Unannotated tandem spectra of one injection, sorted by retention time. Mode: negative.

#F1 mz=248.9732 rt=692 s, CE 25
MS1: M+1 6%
# m/z (Th)	rel. int.
112.9843	1
248.9731	100

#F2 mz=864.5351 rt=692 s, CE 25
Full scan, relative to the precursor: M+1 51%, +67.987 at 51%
# m/z (Th)	rel. int.
80.9525	4
112.9840	6
281.2486	100
284.3490	1
309.2802	3
333.2796	2
385.8828	1
446.3005	2
464.3139	10
468.9445	1
590.4363	1
728.5601	61
728.6536	1
728.6926	2
796.5518	8

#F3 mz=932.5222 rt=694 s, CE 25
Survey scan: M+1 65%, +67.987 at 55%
# m/z (Th)	rel. int.
112.9845	31
222.7507	5
281.2486	100
309.2807	6
356.3313	4
728.5583	72
796.5488	15

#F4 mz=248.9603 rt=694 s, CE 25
# m/z (Th)	rel. int.
112.9844	100

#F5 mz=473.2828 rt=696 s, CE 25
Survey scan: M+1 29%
# m/z (Th)	rel. int.
87.0542	2
126.1642	2
136.9516	2
230.0050	4
363.2844	3
395.3353	2
439.2017	3
461.2305	3
473.2821	100

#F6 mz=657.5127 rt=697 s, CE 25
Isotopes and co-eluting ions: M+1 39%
# m/z (Th)	rel. int.
103.8904	30
103.8971	28
117.9525	33
138.9617	27
191.9174	28
255.2329	100
277.0739	27
384.0938	31

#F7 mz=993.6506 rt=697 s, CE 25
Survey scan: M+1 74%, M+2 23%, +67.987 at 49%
# m/z (Th)	rel. int.
92.0489	2
112.9843	100
180.9726	7
244.8506	2
258.2783	2
278.2623	2
497.2265	2
627.4658	2
667.6127	2
797.6530	11

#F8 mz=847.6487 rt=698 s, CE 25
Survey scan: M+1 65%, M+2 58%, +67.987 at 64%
# m/z (Th)	rel. int.
78.9573	6
168.0420	21
295.3155	4
467.5675	4
467.6652	3
504.7774	3
790.5889	3
797.6534	100
838.6191	5

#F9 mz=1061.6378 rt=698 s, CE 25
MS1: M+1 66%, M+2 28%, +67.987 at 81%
# m/z (Th)	rel. int.
92.9489	2
102.9553	3
112.9843	100
120.1246	3
124.9445	3
130.0213	3
180.9726	6
248.9608	6
297.9508	3
341.0552	3

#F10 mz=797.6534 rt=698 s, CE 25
# m/z (Th)	rel. int.
78.9576	10
118.0972	2
168.0423	39
241.2177	3
281.2485	35
282.2516	22
288.2925	7
309.2805	4
310.2828	4
330.8456	2
410.2011	2
465.3212	3
679.5461	2
729.5647	20
737.5889	3
797.6542	100

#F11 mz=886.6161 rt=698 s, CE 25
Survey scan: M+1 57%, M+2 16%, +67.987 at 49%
# m/z (Th)	rel. int.
112.9844	100
281.2485	28
309.2796	35
337.3102	15
580.9052	13
580.9832	11
777.8586	6
826.6349	16

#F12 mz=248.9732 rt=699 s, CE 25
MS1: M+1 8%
# m/z (Th)	rel. int.
112.9843	1
248.9730	100

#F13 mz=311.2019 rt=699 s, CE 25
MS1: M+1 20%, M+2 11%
# m/z (Th)	rel. int.
146.9599	6
149.0963	18
174.9551	39
184.9861	5
293.2089	5
293.3665	4
311.1994	100

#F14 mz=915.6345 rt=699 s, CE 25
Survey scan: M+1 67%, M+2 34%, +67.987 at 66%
# m/z (Th)	rel. int.
102.9555	100
117.9145	8
259.2401	8
370.4455	9
402.7965	7
510.3080	7
513.9029	7
797.6517	20
835.7161	8

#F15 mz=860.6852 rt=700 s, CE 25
# m/z (Th)	rel. int.
78.9573	4
84.0877	2
88.9591	3
112.9843	16
168.0426	9
227.2012	6
255.2327	38
255.2569	4
281.2487	9
283.2644	38
309.2437	4
309.2799	100
311.2931	3
337.3115	22
365.3425	4
508.3378	3
545.4837	2
562.3884	4
799.6609	3
800.6265	60

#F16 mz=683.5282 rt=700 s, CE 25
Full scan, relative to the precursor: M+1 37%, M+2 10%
# m/z (Th)	rel. int.
141.8623	50
255.2324	100
540.1683	59
551.9457	63
608.0543	59

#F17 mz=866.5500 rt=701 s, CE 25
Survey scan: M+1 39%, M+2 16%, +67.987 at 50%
# m/z (Th)	rel. int.
112.9844	9
117.8915	3
152.9952	14
177.7910	3
190.7972	3
281.2485	100
309.2799	11
339.3269	9
466.3327	8
475.3220	7
544.2647	4
602.3419	10
730.5761	61
730.6971	3
798.5567	8

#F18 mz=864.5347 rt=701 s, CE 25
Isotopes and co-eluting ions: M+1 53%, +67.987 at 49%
# m/z (Th)	rel. int.
80.8720	12
128.0555	13
229.9164	11
244.8496	10
281.2495	100
309.2825	28
380.6553	14
474.3467	12
580.6043	14
580.6923	35
728.5582	75

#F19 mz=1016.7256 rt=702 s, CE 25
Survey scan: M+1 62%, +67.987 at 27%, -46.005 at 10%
# m/z (Th)	rel. int.
84.0140	6
89.0231	40
101.0232	47
107.8603	7
113.0234	30
119.0336	15
143.0340	19
161.0448	17
174.9555	9
179.0555	25
240.9088	7
365.8498	6
646.6138	22
751.6261	8
783.0250	7
808.6717	16
820.7640	8
821.5349	7
970.7190	100

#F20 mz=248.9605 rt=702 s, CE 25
# m/z (Th)	rel. int.
112.9844	100

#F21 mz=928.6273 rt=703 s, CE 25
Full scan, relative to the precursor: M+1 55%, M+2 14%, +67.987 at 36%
# m/z (Th)	rel. int.
112.9844	100
174.9554	7
273.9425	4
433.4803	5
465.2981	4
493.0350	4
860.5288	6

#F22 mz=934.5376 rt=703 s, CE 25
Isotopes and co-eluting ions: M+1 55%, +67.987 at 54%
# m/z (Th)	rel. int.
112.9846	53
152.9949	14
281.2480	100
339.3249	12
475.3148	10
568.5286	10
580.8582	33
698.6164	10
730.5734	79
798.5610	18
866.5862	33

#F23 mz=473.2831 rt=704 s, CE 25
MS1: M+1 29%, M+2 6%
# m/z (Th)	rel. int.
80.7437	3
81.9101	3
82.7153	3
89.6234	3
93.7952	3
94.4924	3
97.4757	13
145.5197	3
169.6794	3
223.3074	3
229.9519	3
473.2817	100

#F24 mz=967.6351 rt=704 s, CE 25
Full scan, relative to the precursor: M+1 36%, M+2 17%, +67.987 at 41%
# m/z (Th)	rel. int.
80.8987	7
112.9843	100
162.8476	7
180.9714	12
318.9608	8
353.8686	8
449.6978	9
771.6404	12

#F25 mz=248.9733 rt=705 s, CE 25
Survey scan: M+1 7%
# m/z (Th)	rel. int.
112.9843	2
248.9731	100

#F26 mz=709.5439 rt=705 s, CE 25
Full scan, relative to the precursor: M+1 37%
# m/z (Th)	rel. int.
256.9489	32
281.2482	100
325.7691	31
627.0251	38

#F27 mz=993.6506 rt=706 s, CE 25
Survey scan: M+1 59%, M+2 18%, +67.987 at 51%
# m/z (Th)	rel. int.
102.9551	6
112.9843	100
140.0691	5
180.9723	9
255.9928	4
400.8631	4
427.7191	4
432.7906	4
554.1013	5
782.3713	4
789.5200	4
797.6536	10

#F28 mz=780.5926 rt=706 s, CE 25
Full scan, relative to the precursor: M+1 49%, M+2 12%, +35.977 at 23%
# m/z (Th)	rel. int.
156.1717	23
172.8270	24
215.0370	26
250.2254	30
258.0208	24
303.2328	62
333.2828	37
335.2957	100
361.3122	51
562.8163	29
580.6765	96
580.7598	29
780.5823	31

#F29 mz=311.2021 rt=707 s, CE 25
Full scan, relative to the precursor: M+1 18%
# m/z (Th)	rel. int.
146.9605	5
149.0963	15
150.9880	4
174.9554	46
311.1995	100

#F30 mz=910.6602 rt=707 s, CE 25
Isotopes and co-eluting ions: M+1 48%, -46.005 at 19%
# m/z (Th)	rel. int.
112.9844	100
303.2334	12
365.2385	10
379.8014	9
382.0943	9
448.1711	10

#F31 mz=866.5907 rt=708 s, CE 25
# m/z (Th)	rel. int.
87.0985	12
112.9841	13
126.1319	10
152.9953	24
199.9742	15
270.3401	11
281.2487	100
307.3368	11
309.2792	20
339.3259	42
356.4341	13
423.7443	12
475.3175	23
544.2618	16
602.3395	24
730.5780	87
760.1681	12
779.5613	17
866.5945	65

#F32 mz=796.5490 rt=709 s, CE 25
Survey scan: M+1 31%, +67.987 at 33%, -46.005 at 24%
# m/z (Th)	rel. int.
281.2484	100
362.1403	9
580.8537	24
634.6140	13
651.3495	9
728.5595	35

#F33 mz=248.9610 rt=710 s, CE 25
# m/z (Th)	rel. int.
112.9843	100

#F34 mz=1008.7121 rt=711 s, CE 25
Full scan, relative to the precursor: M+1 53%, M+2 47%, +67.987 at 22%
# m/z (Th)	rel. int.
76.0442	29
89.0225	54
101.0227	72
112.9844	28
113.0233	33
179.0554	54
433.9966	36
770.2578	35
969.9892	34
972.7250	100
1008.7122	81

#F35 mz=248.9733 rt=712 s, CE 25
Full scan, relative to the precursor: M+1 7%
# m/z (Th)	rel. int.
112.9843	2
248.9731	100

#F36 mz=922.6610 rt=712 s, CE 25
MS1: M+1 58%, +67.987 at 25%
# m/z (Th)	rel. int.
112.9843	100

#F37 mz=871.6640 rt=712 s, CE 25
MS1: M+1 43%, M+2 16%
# m/z (Th)	rel. int.
152.9951	100
176.8666	59
187.0906	53
365.3419	83
366.3465	67
594.2041	61
784.5835	74

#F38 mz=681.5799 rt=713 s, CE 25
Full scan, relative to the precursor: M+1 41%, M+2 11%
# m/z (Th)	rel. int.
105.9240	76
170.1611	83
572.0588	82
583.3861	100

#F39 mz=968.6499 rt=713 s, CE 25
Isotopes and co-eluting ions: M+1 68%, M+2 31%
# m/z (Th)	rel. int.
99.9241	3
100.9323	43
112.9843	3
115.9194	100
132.9223	2
158.9746	91
160.8919	2
401.8315	1
630.9984	1

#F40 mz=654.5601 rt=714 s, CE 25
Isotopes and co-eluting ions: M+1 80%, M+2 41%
# m/z (Th)	rel. int.
97.4775	100
101.3942	19
112.3604	20

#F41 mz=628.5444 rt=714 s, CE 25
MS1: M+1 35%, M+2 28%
# m/z (Th)	rel. int.
119.8936	90
126.8357	85
171.1969	82
406.3659	99
417.3974	98
433.1922	100
538.9457	91

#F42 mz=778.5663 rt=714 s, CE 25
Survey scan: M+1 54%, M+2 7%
# m/z (Th)	rel. int.
79.9831	7
100.9324	39
115.9194	100
158.9743	86
240.2501	7
246.8566	7
255.2332	18
672.4452	9

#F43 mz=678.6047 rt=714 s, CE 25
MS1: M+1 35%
# m/z (Th)	rel. int.
90.6758	25
97.4760	100
97.4826	49
131.0434	28
136.2519	23
186.3390	23
632.5975	74

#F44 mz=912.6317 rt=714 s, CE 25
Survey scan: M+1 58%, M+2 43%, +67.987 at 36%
# m/z (Th)	rel. int.
102.9556	100
106.0875	2
112.9840	4
163.8215	2
281.2480	18
363.3287	12
852.6530	5

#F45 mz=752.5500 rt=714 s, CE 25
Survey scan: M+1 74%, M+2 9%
# m/z (Th)	rel. int.
115.9196	4
146.9778	3
158.9746	3
181.9077	3
307.2301	3
307.2642	100
309.2809	4
335.2939	7
424.3147	3
464.3146	10

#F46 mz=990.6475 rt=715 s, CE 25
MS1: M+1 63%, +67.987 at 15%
# m/z (Th)	rel. int.
112.9844	100
174.9556	1
180.9724	8
181.0533	2
830.6352	1

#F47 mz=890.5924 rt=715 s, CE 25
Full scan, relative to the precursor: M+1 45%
# m/z (Th)	rel. int.
78.9174	15
80.9154	100
120.8539	1
207.1812	1
259.0252	1
286.8984	1
307.2651	1
495.3604	1
636.2371	1
888.5414	1

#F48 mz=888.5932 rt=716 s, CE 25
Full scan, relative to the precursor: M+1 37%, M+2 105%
# m/z (Th)	rel. int.
78.9174	100
81.0008	1
281.2484	2
338.3162	2
828.6412	2

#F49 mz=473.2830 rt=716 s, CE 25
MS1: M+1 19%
# m/z (Th)	rel. int.
96.8681	3
200.9661	3
219.2418	3
248.0305	3
473.2822	100

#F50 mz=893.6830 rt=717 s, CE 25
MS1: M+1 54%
# m/z (Th)	rel. int.
80.9149	28
83.0237	97
84.0076	100
89.0225	39
101.0227	55
109.9105	13
109.9631	15
113.0227	16
119.0337	30
212.2166	15
215.9148	15
230.0834	18
581.6441	17
646.6119	88
808.6682	65
823.8142	18

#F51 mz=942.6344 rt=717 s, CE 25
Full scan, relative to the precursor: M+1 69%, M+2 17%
# m/z (Th)	rel. int.
99.9242	2
100.9322	36
115.9194	100
116.9270	3
132.9228	2
158.9746	88
184.0225	2
517.9373	2

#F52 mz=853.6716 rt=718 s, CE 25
# m/z (Th)	rel. int.
135.0623	82
179.8662	79
289.7124	81
540.0364	98
615.7100	80
705.1525	100

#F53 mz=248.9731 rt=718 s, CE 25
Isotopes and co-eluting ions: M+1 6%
# m/z (Th)	rel. int.
112.9843	4
248.9730	100

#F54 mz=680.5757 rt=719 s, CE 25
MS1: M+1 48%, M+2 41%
# m/z (Th)	rel. int.
82.1037	17
92.0353	19
97.4778	100
98.6239	22
210.2228	17
248.6727	19
283.6540	18

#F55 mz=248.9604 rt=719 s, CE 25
# m/z (Th)	rel. int.
112.9843	100

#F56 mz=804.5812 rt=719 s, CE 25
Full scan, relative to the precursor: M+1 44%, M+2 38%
# m/z (Th)	rel. int.
100.9323	35
115.9195	100
151.0777	3
158.9746	81
255.2323	18
281.2482	30
283.7767	3
720.6395	4
744.5504	10
794.6603	4

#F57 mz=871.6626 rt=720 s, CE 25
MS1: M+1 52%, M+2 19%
# m/z (Th)	rel. int.
82.0905	43
87.0069	54
107.8645	44
152.9948	90
168.8894	50
230.1311	59
308.7431	47
362.8813	50
553.3949	51
606.7712	54
660.5192	57
784.5883	94
811.6639	100

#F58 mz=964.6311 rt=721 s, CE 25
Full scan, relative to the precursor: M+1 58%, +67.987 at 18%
# m/z (Th)	rel. int.
112.9843	100
173.9315	2
180.9727	7
275.7609	2
370.2632	2
573.2773	2
583.3681	2
804.6049	2

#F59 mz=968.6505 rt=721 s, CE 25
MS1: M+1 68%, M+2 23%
# m/z (Th)	rel. int.
100.9318	35
112.9840	21
115.9194	100
158.9744	91
200.9789	9
222.9592	9
495.0141	11
526.7911	10
823.4361	13

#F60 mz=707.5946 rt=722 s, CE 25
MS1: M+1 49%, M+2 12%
# m/z (Th)	rel. int.
97.8874	88
112.9281	95
201.8466	88
229.0817	88
327.3441	90
679.3628	100

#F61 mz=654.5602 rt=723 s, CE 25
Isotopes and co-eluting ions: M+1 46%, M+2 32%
# m/z (Th)	rel. int.
389.0447	81
402.0385	77
512.8404	85
519.3491	100

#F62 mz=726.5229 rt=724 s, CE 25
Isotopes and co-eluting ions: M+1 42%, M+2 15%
# m/z (Th)	rel. int.
76.0480	4
78.9168	10
80.9154	100
134.1398	3
140.0105	3
358.8824	4
556.9456	4

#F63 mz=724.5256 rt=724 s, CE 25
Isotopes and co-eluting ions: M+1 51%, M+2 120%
# m/z (Th)	rel. int.
78.9174	100
86.0242	4
112.9843	5
278.1873	5

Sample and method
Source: Homo sapiens
Acquired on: Thermo Q Exactive Orbitrap
Extract: methanol-chloroform lipid extraction
Material: renal cancer cells
Genotype: STBD1 knockdown (shSTBD1)
Method: negative ion mode
Strain: RCC4
Medium: DMEM with 10% fetal bovine serum
Data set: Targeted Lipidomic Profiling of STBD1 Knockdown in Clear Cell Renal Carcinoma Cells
